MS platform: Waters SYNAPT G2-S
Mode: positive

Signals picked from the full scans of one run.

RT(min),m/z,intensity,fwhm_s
6.70,682.324,3.2e3,17
6.70,681.329,2.1e3,80
6.70,637.303,1.9e3,30
6.70,844.893,1.7e3,25
6.70,744.470,1.5e3,25
6.70,677.333,1.5e3,46
6.70,599.277,1.4e3,25
6.70,508.270,1.4e3,43
6.70,832.396,1.3e3,42
6.70,805.401,1.1e3,33
6.76,527.759,4.3e3,26
6.76,581.277,2.3e3,38
6.76,516.761,1.8e3,25
6.76,691.338,1.6e3,51
6.76,702.318,1.5e3,30
6.76,639.296,1.2e3,30
6.76,592.299,9.8e2,30
6.84,147.076,6.0e3,12
6.84,620.316,2.4e3,38
6.84,631.807,2.2e3,17
6.84,639.313,1.9e3,47
6.84,560.285,1.2e3,42
6.84,844.272,1.1e3,38
6.90,653.283,4.2e3,33
6.90,828.739,2.2e3,35
6.90,829.074,1.6e3,30
6.90,818.396,1.6e3,72
6.90,420.039,1.3e3,30
6.90,676.336,1.2e3,26
6.90,500.248,1.1e3,33
6.96,759.760,2.9e3,33
6.96,824.107,2.0e3,51
6.96,616.316,1.8e3,77
6.96,699.350,1.6e3,54
6.96,642.292,1.4e3,42
7.05,805.370,2.2e3,25
7.05,349.072,1.8e3,30
7.05,598.306,1.7e3,35
7.05,696.329,1.6e3,68
7.05,783.379,1.6e3,38
7.05,704.332,1.5e3,59
7.05,650.329,1.3e3,63
7.11,619.332,5.6e3,26
7.11,661.323,3.7e3,30
7.11,623.313,2.6e3,30
7.11,759.967,2.2e3,38
7.11,717.334,2.2e3,38
7.11,676.327,2.0e3,25
7.11,793.774,1.9e3,47
7.11,724.347,1.8e3,17
7.11,709.368,1.6e3,26
7.11,577.305,1.6e3,17
7.11,651.308,1.4e3,42
7.11,656.321,1.3e3,47
7.19,763.364,3.5e3,25
7.19,712.647,3.4e3,35
7.19,764.367,3.2e3,25
7.19,831.089,2.8e3,26
7.19,791.383,2.3e3,26
7.19,533.273,1.7e3,42
7.19,771.365,1.6e3,33
7.19,665.339,1.5e3,17
7.19,635.304,1.5e3,30
7.19,749.373,1.4e3,25
7.19,657.341,1.4e3,17
7.19,133.061,1.4e3,30
7.25,627.288,6.6e3,21
7.25,689.343,4.2e3,17
7.25,616.653,2.8e3,38
7.25,839.077,2.5e3,30
7.25,301.074,1.9e3,236
7.25,519.764,1.7e3,35
7.25,738.345,1.7e3,30
7.25,735.340,1.5e3,42
7.25,768.368,1.2e3,30
7.34,793.179,5.1e3,21
7.34,792.978,3.8e3,16
7.34,793.579,3.3e3,30
7.34,791.370,2.9e3,89
7.34,535.279,1.5e3,51
7.34,821.388,1.3e3,46
7.34,630.296,1.1e3,47
7.40,793.379,5.1e3,25
7.40,130.967,2.2e3,358
7.40,139.988,1.3e3,243
7.40,705.338,1.2e3,33
7.46,629.819,3.7e3,30
7.46,755.361,3.1e3,35
7.54,666.331,6.8e3,17
7.54,639.322,5.7e3,34
7.54,617.313,4.3e3,39
7.54,692.936,4.2e3,23
7.54,707.932,3.4e3,35
7.54,638.326,2.0e3,42
7.60,707.645,8.4e3,21
7.60,671.343,8.4e3,12
7.60,608.308,8.0e3,34
7.60,782.399,7.8e3,30
7.60,836.901,7.4e3,30
7.60,717.778,7.3e3,17
7.60,551.287,7.1e3,26
7.60,668.336,6.8e3,25
7.60,587.305,6.6e3,34
7.60,810.909,6.6e3,17
7.60,676.345,6.3e3,42
7.60,836.732,6.0e3,21
7.60,668.485,6.0e3,21
7.60,592.305,5.9e3,17
7.60,717.349,5.7e3,30
7.60,719.357,5.6e3,51
7.60,587.429,5.4e3,21
7.60,722.861,5.0e3,26
7.60,831.399,4.9e3,30
7.60,697.639,4.8e3,21
7.60,670.626,4.3e3,21
7.60,655.944,4.2e3,17
7.60,695.782,4.1e3,21
7.60,699.498,4.1e3,21
7.60,684.342,3.5e3,17
7.60,684.632,3.2e3,17
7.60,547.288,2.7e3,38
7.60,497.253,2.5e3,38
7.60,699.359,2.3e3,42
7.60,705.355,2.2e3,39
7.60,596.306,2.0e3,81
7.69,574.288,6.7e3,34
7.69,641.320,4.5e3,44
7.69,693.219,3.8e3,26
7.69,606.316,3.7e3,42
7.69,717.861,3.3e3,39
7.69,645.316,2.7e3,34
7.75,658.834,6.5e3,26
7.75,608.183,5.8e3,21
7.75,658.336,4.2e3,26
7.75,819.415,4.2e3,26
7.75,701.923,4.1e3,21
7.75,681.340,3.5e3,68
7.75,631.313,3.3e3,30
7.75,551.119,3.2e3,21
7.75,701.356,3.1e3,56
7.75,712.350,3.1e3,35
7.75,693.355,2.9e3,23
7.75,612.303,2.7e3,86
7.75,711.332,2.7e3,42
7.75,684.776,2.4e3,38
7.75,678.338,1.9e3,47
7.75,668.318,1.8e3,30
7.75,633.308,1.8e3,52
7.83,695.639,8.2e3,34
7.83,834.406,8.1e3,12
7.83,676.630,7.5e3,25
7.83,697.355,7.3e3,26
7.83,810.407,6.5e3,26
7.83,831.910,6.4e3,42
7.83,668.342,6.1e3,21
7.83,707.215,5.7e3,30
7.83,834.746,5.5e3,30
7.83,680.763,5.1e3,25
7.83,834.241,4.9e3,30
7.83,790.737,4.7e3,17
7.83,661.143,4.7e3,21
7.83,683.348,4.1e3,42
7.83,682.350,3.8e3,30
7.83,711.367,3.8e3,39
7.83,680.620,3.8e3,16
7.83,798.394,3.6e3,39
7.83,660.332,3.5e3,34
7.83,832.080,3.4e3,39
7.83,691.349,3.1e3,37
7.83,690.339,2.6e3,35
7.83,716.364,2.6e3,33
7.83,551.788,2.4e3,30
7.83,700.350,2.4e3,21
7.83,713.643,1.8e3,21
7.83,525.277,1.8e3,25
7.90,682.770,5.1e3,12
7.90,715.931,4.5e3,25
7.90,822.404,3.5e3,16
7.90,694.343,3.3e3,51
7.90,678.063,2.9e3,17
7.90,847.895,2.8e3,17
7.90,709.360,2.5e3,51
7.90,700.639,1.9e3,25
7.90,764.355,1.8e3,51
7.96,677.922,6.9e3,17
7.96,646.767,5.9e3,21
7.96,715.791,5.2e3,33
7.96,594.943,4.9e3,17
7.96,789.902,4.6e3,17
7.96,683.063,2.8e3,21
7.96,120.081,2.7e3,42
7.96,716.075,2.7e3,47
7.96,835.090,2.7e3,26
7.96,626.310,2.7e3,47
8.04,715.644,5.5e3,38
8.04,715.499,5.3e3,26
8.04,737.359,2.6e3,75
8.04,683.202,2.0e3,21
8.04,268.910,1.3e3,43
8.04,787.356,1.1e3,35
